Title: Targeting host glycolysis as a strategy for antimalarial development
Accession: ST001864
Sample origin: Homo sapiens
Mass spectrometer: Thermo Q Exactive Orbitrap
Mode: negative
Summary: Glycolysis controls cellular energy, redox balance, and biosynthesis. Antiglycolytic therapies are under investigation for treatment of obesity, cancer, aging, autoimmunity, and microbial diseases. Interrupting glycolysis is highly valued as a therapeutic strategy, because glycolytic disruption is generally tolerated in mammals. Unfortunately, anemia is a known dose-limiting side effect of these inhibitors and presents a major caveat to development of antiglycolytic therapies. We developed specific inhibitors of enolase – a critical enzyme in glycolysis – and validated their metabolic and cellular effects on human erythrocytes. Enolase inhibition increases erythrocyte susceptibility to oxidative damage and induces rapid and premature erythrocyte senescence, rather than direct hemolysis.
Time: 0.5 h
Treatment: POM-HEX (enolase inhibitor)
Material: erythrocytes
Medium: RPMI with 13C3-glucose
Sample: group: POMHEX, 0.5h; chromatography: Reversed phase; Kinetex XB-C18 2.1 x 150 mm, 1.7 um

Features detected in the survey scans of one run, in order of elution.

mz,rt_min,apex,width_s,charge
88.010,0.14,6.7e3,5,-
222.120,0.15,8.4e3,17,-
240.076,0.15,7.7e3,8,-
187.133,0.15,7.1e3,4,-
77.011,0.15,7.1e3,6,-
353.049,0.17,6.2e3,7,-
155.070,0.18,9.5e3,57,-
178.050,0.18,8.6e3,16,-
162.102,0.18,7.1e3,6,-
90.922,0.18,7.0e3,6,-
118.931,0.18,6.8e3,5,-
211.133,0.18,6.7e3,3,-
149.023,0.19,8.1e3,10,-
223.028,0.21,7.7e3,11,-
393.962,0.21,7.0e3,5,-
209.067,0.21,6.4e3,9,-
74.031,0.22,6.5e3,9,-
115.000,0.23,6.9e3,15,-
164.070,0.24,7.9e3,34,-
172.957,0.27,9.5e3,10,-
143.008,0.27,8.9e3,9,-
116.919,0.27,8.6e3,11,-
159.065,0.27,8.1e3,16,-
210.060,0.27,7.8e3,6,-
173.046,0.27,7.4e3,12,-
63.991,0.27,6.5e3,12,-
168.065,0.28,7.9e3,15,-
264.952,0.28,6.0e3,10,-
134.938,0.28,6.0e3,5,-
264.160,0.30,9.6e3,5,-
109.022,0.30,8.8e3,48,-
172.097,0.30,8.1e3,8,-
141.054,0.30,7.4e3,5,-
165.029,0.30,7.0e3,9,-
61.988,0.30,7.0e3,16,-
184.060,0.30,5.9e3,6,-
250.144,0.31,9.7e3,26,-
148.039,0.31,9.1e3,8,-
142.086,0.31,8.5e3,21,-
121.050,0.31,8.0e3,8,-
143.990,0.31,7.0e3,12,-
80.000,0.31,6.5e3,12,-
125.023,0.32,7.5e3,9,-
139.022,0.32,7.4e3,23,-
141.010,0.32,7.3e3,7,-
193.061,0.32,6.8e3,6,-
223.118,0.35,8.4e3,36,-
242.220,0.35,8.1e3,11,-
209.067,0.35,7.5e3,23,-
163.039,0.35,7.0e3,19,-
168.029,0.36,7.4e3,26,-
69.009,0.36,6.9e3,12,-
183.040,0.36,5.7e3,11,-
61.988,0.37,7.6e3,3,-
218.958,0.39,6.5e3,12,-
123.030,0.40,6.8e3,8,-
123.044,0.43,8.4e3,29,-
106.917,0.44,7.6e3,6,-
86.000,0.44,6.9e3,24,-
237.973,0.45,8.4e3,8,-
434.266,0.45,8.4e3,26,-
195.076,0.45,7.0e3,23,-
88.998,0.45,6.8e3,7,-
157.010,0.46,8.7e3,50,-
260.104,0.46,8.5e3,13,-
173.056,0.46,8.4e3,8,-
210.060,0.46,8.3e3,18,-
124.002,0.46,7.9e3,16,-
123.038,0.46,7.8e3,20,-
118.049,0.46,7.7e3,11,-
208.072,0.46,6.4e3,13,-
183.138,0.46,6.2e3,11,-
167.081,0.48,8.1e3,13,-
154.995,0.48,8.0e3,33,-
173.117,0.48,7.5e3,40,-
168.077,0.49,7.4e3,15,-
172.957,0.50,8.5e3,5,-
115.030,0.50,7.3e3,16,-
186.051,0.50,7.2e3,5,-
219.175,0.50,6.7e3,5,-
148.024,0.50,6.5e3,7,-
176.933,0.50,5.7e3,11,-
171.065,0.52,9.5e3,15,-
143.008,0.52,7.7e3,7,-
130.058,0.52,7.5e3,9,-
149.023,0.52,7.2e3,14,-
133.013,0.52,6.7e3,6,-
63.991,0.53,7.2e3,9,-
69.009,0.53,5.8e3,3,-
219.006,0.54,7.5e3,6,-
238.119,0.56,6.6e3,9,-
118.968,0.56,5.6e3,5,-
238.974,0.56,5.1e3,7,-
190.985,0.57,7.1e3,13,-
238.912,0.57,6.2e3,9,-
99.055,0.57,5.5e3,6,-
157.097,0.58,9.0e3,33,-
151.014,0.58,7.9e3,4,-
77.011,0.58,6.6e3,7,-
97.028,0.59,8.6e3,46,-
